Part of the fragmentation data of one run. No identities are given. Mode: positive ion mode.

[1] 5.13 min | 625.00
597.345:100 149.023:80 563.378:79 207.066:37 428.230:32 598.349:26 576.409:24 564.380:23 121.029:23 229.048:21 421.110:20 611.324:18 204.981:18 428.731:13 450.293:11 114.092:11 613.329:11 365.193:9

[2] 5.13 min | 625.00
149.024:100 563.378:93 597.346:82 428.230:58 207.066:42 121.029:28 564.380:28 428.732:24 204.981:24 576.409:24 450.293:24 611.325:23 229.048:23 421.111:23 598.349:22 114.092:14 365.193:14 613.335:14

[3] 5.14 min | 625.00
149.024:100 428.230:98 563.378:96 597.347:61 450.294:46 207.066:40 428.732:39 564.381:28 121.029:27 576.409:24 611.325:24 421.111:23 204.981:22 365.193:19 613.337:19 229.048:19 114.092:17 133.087:16

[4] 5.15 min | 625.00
428.230:100 563.378:83 149.024:74 450.294:71 597.346:57 428.731:39 207.066:30 576.409:26 365.194:25 564.380:24 611.325:22 421.111:21 298.216:20 121.029:20 311.183:20 613.337:19 114.092:18 204.981:17

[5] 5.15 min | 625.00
450.294:100 563.378:97 597.346:93 428.230:91 149.024:63 298.217:41 365.193:37 428.731:35 576.409:34 311.183:30 564.380:28 611.326:28 547.863:26 207.066:26 421.112:25 598.350:25 114.092:25 451.297:22

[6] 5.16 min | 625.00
597.346:100 563.377:73 450.294:57 298.217:44 428.230:38 365.194:36 149.024:30 598.350:27 611.325:24 576.408:24 547.861:22 114.092:21 564.381:21 311.183:19 463.325:17 175.087:16 216.139:16 548.364:15

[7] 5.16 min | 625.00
597.346:100 298.217:47 563.378:45 598.350:26 365.194:25 450.294:24 463.326:22 611.324:19 149.024:19 547.862:18 216.139:18 114.092:17 576.410:15 564.381:13 548.363:12 428.230:11 175.086:9 84.960:9

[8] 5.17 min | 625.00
597.346:100 298.217:46 598.349:28 563.378:25 463.325:23 611.325:19 216.139:19 547.862:17 365.194:17 149.024:16 114.092:13 576.408:11 548.362:10 299.220:10 226.159:9 84.960:9 425.215:8 201.116:8

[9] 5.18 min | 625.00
597.346:100 298.217:55 463.325:29 598.350:27 611.325:23 216.139:21 547.862:19 149.024:19 114.092:15 563.378:14 548.363:14 425.215:13 226.160:12 238.159:12 299.220:11 365.194:11 576.409:10 84.960:9

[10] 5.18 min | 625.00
597.346:100 298.217:71 463.325:47 611.325:35 149.024:30 598.349:29 547.862:27 216.139:25 238.159:23 226.160:22 114.092:21 425.214:21 548.362:17 604.403:16 299.220:14 84.960:14 576.409:13 305.100:13

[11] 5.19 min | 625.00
597.346:100 298.217:100 463.325:66 149.024:58 611.325:49 238.158:48 226.159:46 216.139:38 114.091:37 604.403:35 425.215:31 547.860:31 305.100:25 598.349:24 84.960:24 207.065:23 604.905:23 576.409:22

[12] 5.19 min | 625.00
298.217:100 149.024:67 226.160:66 238.159:65 604.403:53 114.092:49 463.325:48 597.346:43 611.325:37 216.139:37 604.906:34 305.101:33 207.066:28 576.408:27 84.960:24 279.094:23 331.209:23 201.047:23

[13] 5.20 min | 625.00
298.217:100 226.159:78 238.160:76 604.403:68 149.024:66 114.092:54 604.905:44 216.139:39 563.377:37 576.409:34 305.100:33 207.066:32 84.960:29 331.209:26 279.094:26 265.108:25 463.325:25 201.047:24

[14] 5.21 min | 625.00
298.217:100 226.159:84 604.404:78 238.159:72 563.377:60 114.092:58 149.023:55 604.906:55 216.138:38 331.210:36 576.410:36 207.066:30 305.101:28 604.312:27 84.960:27 461.235:23 265.107:23 227.167:22

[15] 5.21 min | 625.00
298.217:100 563.378:91 226.160:89 604.405:78 238.159:61 114.092:58 604.905:53 149.024:49 604.312:42 331.210:40 216.139:40 576.409:31 305.100:30 224.213:27 564.381:26 207.066:25 461.236:24 84.960:23

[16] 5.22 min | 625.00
298.217:100 563.378:98 226.159:79 604.403:76 604.905:55 114.092:49 238.159:46 331.209:46 149.024:45 224.213:41 604.312:39 216.139:39 450.244:34 564.381:30 576.409:29 305.100:25 223.217:22 299.221:21

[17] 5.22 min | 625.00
298.217:100 604.403:86 563.378:85 450.243:68 226.159:67 604.905:56 224.213:53 331.209:50 114.092:45 216.138:38 149.024:38 238.159:34 576.409:32 450.745:30 564.381:27 223.217:27 604.311:26 299.220:21

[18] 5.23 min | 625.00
450.243:100 298.217:98 604.403:81 563.378:73 224.213:60 604.905:57 226.159:47 331.209:46 450.745:42 216.139:38 114.091:35 149.024:31 576.409:31 238.159:29 223.218:22 605.407:22 564.380:22 201.115:18

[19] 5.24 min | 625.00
450.243:100 298.217:63 604.404:51 563.378:51 450.745:43 224.213:38 604.906:36 331.209:26 216.139:24 114.092:22 226.159:22 149.024:19 576.411:15 564.381:14 238.159:14 605.407:13 451.245:13 299.220:12

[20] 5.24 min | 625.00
450.243:100 298.217:56 563.377:43 450.745:42 604.404:42 604.905:28 216.139:23 331.209:21 224.213:20 114.092:16 226.157:16 149.023:14 451.246:13 564.380:12 133.086:11 299.220:11 605.406:11 238.159:10

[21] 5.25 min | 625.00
450.244:100 298.217:73 604.403:47 563.378:41 450.744:40 331.210:36 604.905:31 216.139:29 149.024:18 114.092:17 299.221:15 226.157:15 133.086:14 224.213:13 451.246:13 564.381:12 122.097:12 201.115:12

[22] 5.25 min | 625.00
298.217:100 450.243:86 331.209:71 604.404:67 604.905:44 563.377:41 216.139:40 450.744:36 149.024:31 114.091:26 226.157:24 299.220:22 122.096:17 605.406:17 201.115:16 238.159:16 263.212:16 207.066:15

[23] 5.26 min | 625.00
331.209:100 298.217:77 604.404:67 604.906:46 450.244:43 149.024:35 216.139:31 114.092:28 226.155:26 604.311:23 563.378:23 238.159:19 207.066:19 450.745:18 605.406:17 263.213:16 332.213:15 224.144:15

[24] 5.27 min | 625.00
331.209:100 604.404:56 604.905:38 298.217:37 604.312:30 149.024:27 226.155:26 308.222:25 114.092:22 207.066:18 238.159:18 290.212:16 605.407:15 421.112:15 450.243:15 229.048:14 332.212:14 224.145:13

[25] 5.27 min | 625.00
331.209:100 604.404:47 308.222:44 604.905:31 290.212:25 149.024:25 604.311:23 226.155:23 114.092:21 207.065:18 238.159:17 421.110:16 229.048:16 332.212:15 376.111:15 298.217:14 84.960:12 605.406:12

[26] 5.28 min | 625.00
331.210:100 308.222:46 604.403:36 290.212:29 604.905:26 238.160:21 149.024:21 114.092:20 226.155:19 207.066:17 332.213:15 229.047:15 421.110:15 604.312:12 84.960:11 376.111:11 605.408:10 279.094:10

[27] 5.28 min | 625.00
331.210:100 308.222:33 604.403:28 238.160:25 290.212:20 604.905:20 114.092:19 207.065:16 226.157:16 149.023:15 332.212:15 229.048:14 421.111:13 84.960:10 201.047:8 224.143:8 605.406:8 279.093:7

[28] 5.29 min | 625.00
331.209:100 238.160:29 604.404:20 308.223:18 332.213:16 114.092:16 604.906:13 149.023:13 226.159:12 207.066:11 290.213:10 229.048:10 421.111:9 563.378:8 84.960:8 239.163:6 279.094:6 263.127:6

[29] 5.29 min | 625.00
331.210:100 238.160:28 604.404:16 332.213:15 114.092:14 563.377:12 226.159:11 149.024:11 207.066:10 604.904:10 229.048:8 84.960:7 421.111:7 263.127:7 239.162:6 201.047:6 279.095:6 308.223:5

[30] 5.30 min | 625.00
331.210:100 238.160:29 563.378:22 332.213:16 114.092:15 604.403:12 149.024:10 226.158:9 207.065:9 604.905:8 263.126:7 84.960:7 279.095:6 564.381:6 229.047:6 201.048:5 239.163:5 385.217:5

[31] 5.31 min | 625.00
331.209:100 563.378:36 238.160:29 114.092:16 332.213:15 226.159:11 604.403:10 564.381:10 207.066:9 149.024:9 263.126:9 385.215:8 418.305:8 604.905:7 84.960:7 329.194:6 201.047:6 279.095:6

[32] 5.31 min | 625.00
331.210:100 563.378:45 238.159:29 114.092:18 332.213:16 226.160:15 564.381:13 472.256:13 499.158:11 263.126:9 604.403:9 329.193:8 149.024:8 84.960:8 207.066:8 418.304:8 385.215:8 479.154:7

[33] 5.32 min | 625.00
331.210:100 563.378:49 472.257:29 238.160:25 226.159:22 114.091:20 499.158:19 332.213:16 564.381:13 472.759:13 329.194:10 263.127:9 616.312:8 84.960:8 149.024:8 230.190:8 135.081:7 418.305:7

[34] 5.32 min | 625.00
331.209:100 563.378:51 472.257:49 226.160:32 499.158:24 114.092:21 472.758:20 238.159:19 332.213:16 564.382:15 469.244:9 329.193:9 135.081:8 475.194:8 84.960:8 263.126:8 616.313:8 451.279:8

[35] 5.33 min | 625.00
331.210:100 472.257:86 563.378:53 499.158:39 472.758:37 226.159:37 114.092:21 238.160:18 564.381:15 332.213:15 469.244:14 475.195:12 135.081:12 473.260:11 329.194:10 500.162:9 133.086:9 451.279:8

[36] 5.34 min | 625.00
472.257:100 331.210:71 499.159:52 472.759:44 563.378:39 226.160:30 114.092:17 469.245:16 238.160:16 135.081:14 473.261:13 500.161:12 564.382:12 329.194:10 475.195:10 332.214:10 133.087:9 455.169:8

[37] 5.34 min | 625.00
472.257:100 499.158:70 331.210:66 472.759:44 563.379:33 226.159:27 114.092:21 238.160:19 135.081:18 500.162:17 469.244:17 473.260:14 481.286:12 455.169:12 329.193:12 548.355:10 263.127:10 133.087:10

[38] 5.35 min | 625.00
472.256:100 499.158:95 331.209:79 472.758:45 563.378:39 238.159:34 114.091:30 226.159:29 135.081:27 500.161:22 329.194:19 548.353:17 469.244:16 455.168:16 481.286:15 84.960:15 133.088:14 263.126:14

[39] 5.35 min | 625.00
331.210:100 499.158:78 472.257:63 563.378:62 238.160:56 544.291:46 114.092:43 226.159:31 135.081:26 472.758:26 576.410:25 329.194:24 548.354:24 505.262:23 84.960:21 240.175:19 564.381:18 500.161:18

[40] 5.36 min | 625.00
544.291:100 563.378:83 331.209:80 238.159:69 114.092:43 226.160:36 499.158:34 576.409:33 545.294:30 240.175:26 564.382:25 472.257:25 84.960:24 112.113:23 387.199:22 548.356:21 329.193:20 135.081:20

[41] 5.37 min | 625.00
544.291:100 563.378:49 238.159:43 545.295:33 331.209:32 576.410:28 226.159:25 114.091:24 387.198:16 240.175:16 564.382:15 112.112:15 84.960:12 316.176:12 329.194:11 548.353:10 279.094:10 577.409:9

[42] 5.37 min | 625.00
544.291:100 545.294:31 238.159:25 563.378:25 226.160:19 576.409:19 114.092:16 387.199:14 112.113:14 316.176:12 331.209:11 257.165:11 373.137:10 160.064:10 240.175:8 84.960:8 175.087:7 564.381:7

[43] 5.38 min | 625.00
544.291:100 257.165:38 545.295:31 160.064:29 175.087:25 238.159:16 576.410:14 226.160:14 387.199:14 114.092:13 112.112:12 316.176:12 563.379:11 373.137:10 258.168:7 331.209:7 84.960:6 117.058:6

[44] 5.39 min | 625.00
257.166:100 544.291:86 160.063:73 175.087:63 545.294:28 258.169:18 576.410:13 114.092:13 226.159:12 387.199:12 238.160:12 112.112:11 242.142:10 373.137:9 316.176:9 161.067:8 148.076:8 176.090:7

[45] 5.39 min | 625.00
257.166:100 160.063:74 175.087:65 544.291:28 258.169:18 242.142:10 545.294:9 148.076:8 161.066:8 114.092:7 176.090:7 576.409:7 133.053:6 238.160:5 226.159:5 387.200:5 112.112:4 117.058:4

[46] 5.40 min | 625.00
257.166:100 160.064:85 175.087:74 258.169:21 242.142:11 544.291:9 148.076:9 161.067:9 176.090:8 133.053:7 114.092:5 146.061:5 576.409:4 238.159:3 105.058:3 104.050:3 160.192:3

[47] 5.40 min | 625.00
257.166:100 160.064:90 175.087:83 258.169:25 242.142:13 161.067:11 148.076:10 176.090:10 133.053:7 146.060:5 114.092:4 160.192:4 105.059:4 141.045:3 159.056:3 175.221:3

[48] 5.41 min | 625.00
257.166:100 160.064:67 175.087:64 258.168:17 242.142:10 148.076:8 161.066:8 176.090:8 133.053:6 146.060:4 494.270:4 114.092:3

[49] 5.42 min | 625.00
257.165:100 160.064:56 175.087:51 258.168:14 242.142:8 494.270:7 161.067:7 148.076:6 176.090:6 133.053:4 494.772:3 146.060:3

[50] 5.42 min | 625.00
257.166:100 160.064:82 175.087:72 494.270:25 258.169:21 494.772:12 242.142:11 148.076:8 161.066:8 176.090:8 133.053:6 114.092:6 238.160:6 146.061:4 262.163:4 495.273:3

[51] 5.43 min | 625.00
257.165:100 160.064:69 175.087:61 494.270:52 494.772:25 258.169:18 238.160:11 242.142:9 114.092:9 495.273:8 148.076:7 176.090:7 161.067:7 262.163:5 133.087:5 230.190:5 133.053:5 604.896:5

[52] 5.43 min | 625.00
257.166:100 494.270:99 160.064:68 175.087:58 494.772:44 238.160:29 114.092:21 258.169:17 230.191:16 495.272:15 123.080:13 604.895:13 226.159:11 556.290:10 84.960:10 133.087:10 240.175:10 518.859:10

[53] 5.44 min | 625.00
494.270:100 257.166:71 238.160:56 160.064:48 494.772:45 175.087:42 114.092:37 123.081:34 223.136:29 556.292:28 230.191:26 222.128:25 604.897:24 240.175:22 226.160:21 605.398:20 84.960:16 112.113:16

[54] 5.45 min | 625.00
238.160:100 123.081:89 494.270:80 114.092:71 556.290:66 257.165:62 223.135:61 222.128:55 604.896:54 240.175:52 230.191:45 226.159:40 160.064:39 605.397:38 175.087:37 494.772:36 121.029:35 518.860:34

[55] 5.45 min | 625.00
123.081:100 238.159:98 556.291:96 114.091:69 604.896:59 240.175:58 222.128:50 223.135:50 292.228:45 226.159:42 257.165:41 230.190:40 605.397:40 121.029:37 144.139:31 494.271:31 84.960:31 518.859:30

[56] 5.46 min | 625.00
556.291:100 238.160:84 123.081:73 114.092:64 604.896:52 240.175:52 292.228:42 226.159:36 605.398:33 518.859:31 257.166:31 557.293:31 222.128:30 230.191:29 121.029:28 84.960:27 223.135:26 375.234:25

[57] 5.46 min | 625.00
556.292:100 238.160:92 114.092:66 240.175:49 123.081:47 604.896:42 292.228:37 226.159:36 605.400:35 557.294:30 518.860:30 257.166:29 375.236:29 84.960:29 230.191:29 252.173:27 228.168:26 242.191:24

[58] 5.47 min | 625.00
238.159:100 556.291:82 114.092:77 604.897:50 240.175:43 226.159:42 375.236:35 605.398:34 257.165:31 518.860:31 84.960:31 160.064:30 252.171:29 230.191:29 363.143:29 376.207:28 564.363:28 210.148:26

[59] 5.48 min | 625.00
238.160:100 114.092:85 556.291:62 226.159:48 564.364:48 604.896:45 252.168:45 376.208:43 240.175:43 375.236:42 84.960:39 257.165:38 230.191:38 518.860:36 605.399:36 228.166:32 160.064:32 471.163:31

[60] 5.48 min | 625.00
238.159:100 114.092:98 226.159:61 451.278:59 311.180:56 564.362:54 211.090:52 376.208:52 230.191:49 375.235:49 471.162:49 252.169:47 604.897:47 518.860:46 549.289:46 240.175:44 84.960:42 232.112:42

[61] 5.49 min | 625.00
311.180:100 211.090:87 229.101:74 114.092:54 238.159:44 451.277:33 226.159:32 230.190:30 375.236:28 471.163:27 113.017:26 84.960:24 604.897:24 518.858:24 228.167:23 564.362:22 240.175:22 516.282:22

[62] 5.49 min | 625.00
311.179:100 211.090:85 229.101:69 516.283:29 114.092:24 113.017:24 312.183:18 238.159:16 230.191:13 516.785:12 226.159:12 451.277:11 375.235:11 84.960:10 518.859:10 242.191:10 212.093:10 604.897:9

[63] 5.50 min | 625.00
311.179:100 211.090:80 229.101:67 516.283:42 113.017:24 516.785:20 114.092:18 312.183:17 238.160:10 230.190:9 212.094:9 375.236:8 226.159:8 84.960:8 242.191:8 230.104:8 575.400:8 240.175:8

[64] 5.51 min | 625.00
311.179:100 516.283:92 211.090:80 229.101:69 516.785:44 113.017:25 114.092:21 312.183:18 238.159:13 517.286:13 575.400:12 230.191:12 226.159:10 242.190:10 212.093:10 240.175:9 363.141:9 84.960:9

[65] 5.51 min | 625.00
516.283:100 311.179:51 516.784:47 211.090:39 229.101:34 114.092:19 517.285:16 238.159:12 113.018:12 340.191:11 575.400:11 363.143:9 230.190:9 479.154:9 133.087:9 226.159:9 240.175:9 312.183:8

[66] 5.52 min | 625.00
516.283:100 516.785:46 311.180:29 114.092:23 211.090:21 340.192:21 229.101:18 517.286:15 575.399:15 238.160:14 240.103:14 479.152:14 363.143:13 242.191:12 240.175:11 258.114:10 226.159:10 133.087:10

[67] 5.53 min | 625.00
516.283:100 516.784:43 114.092:41 340.192:39 431.226:28 575.401:27 240.103:27 479.154:26 363.144:25 238.160:21 258.114:19 230.192:19 575.904:19 291.205:18 362.173:18 240.175:18 242.191:18 311.180:17

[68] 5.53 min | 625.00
431.226:100 516.283:96 114.092:92 340.192:70 575.401:67 479.153:59 363.144:50 240.102:47 242.191:44 575.903:44 230.191:43 516.784:43 291.205:42 252.176:41 84.960:40 240.176:37 238.160:37 258.113:35

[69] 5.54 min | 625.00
431.225:100 114.091:75 575.399:60 479.153:44 230.190:41 242.191:39 575.903:37 564.362:34 340.191:33 363.142:33 252.175:33 84.960:32 240.176:30 516.283:29 238.159:28 279.095:27 471.164:25 291.205:25

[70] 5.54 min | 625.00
431.225:100 114.092:86 575.401:68 564.362:61 242.191:50 230.190:49 575.903:46 479.153:41 84.960:36 252.175:35 279.094:33 238.159:33 363.143:33 240.176:32 210.149:31 226.159:29 201.048:29 123.081:29

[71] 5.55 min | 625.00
114.092:100 564.363:86 575.401:83 431.226:75 242.191:68 596.322:61 123.081:55 230.191:54 575.902:51 252.175:48 84.960:47 479.154:41 464.310:41 279.094:40 226.159:40 210.149:39 238.159:39 201.047:34

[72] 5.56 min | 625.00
114.092:100 596.323:89 564.363:83 575.400:83 123.081:77 242.191:72 575.903:56 230.191:51 226.159:48 252.175:48 431.225:44 84.960:43 238.160:42 479.153:40 464.310:35 597.327:34 210.150:33 121.029:33

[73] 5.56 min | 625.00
114.092:100 123.081:94 575.401:79 596.322:74 564.363:69 242.191:65 575.904:56 252.176:50 226.160:47 84.960:42 479.152:42 431.226:41 230.191:39 279.095:38 201.047:36 228.165:35 238.160:35 121.029:34

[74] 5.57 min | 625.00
123.081:100 114.092:92 575.401:78 596.321:62 564.362:56 242.190:54 431.225:53 575.903:52 252.175:50 479.153:50 84.960:45 104.050:45 121.029:41 238.159:38 230.191:37 279.094:35 398.220:34 226.159:32

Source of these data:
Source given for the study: cover crops
Study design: Root exudates of 19 cover crop species grown hydroponically were profiled by LC-MS/MS in DIA mode. The design compares exudate chemistry across crop species, with three replicates per species plus QC, prep and water blanks.
Preparation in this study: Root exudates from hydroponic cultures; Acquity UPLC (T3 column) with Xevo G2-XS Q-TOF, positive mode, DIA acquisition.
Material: root exudate
Setting: hydroponic
Method: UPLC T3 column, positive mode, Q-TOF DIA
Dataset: CoverCrop RootExudates LCMS/MS DIA
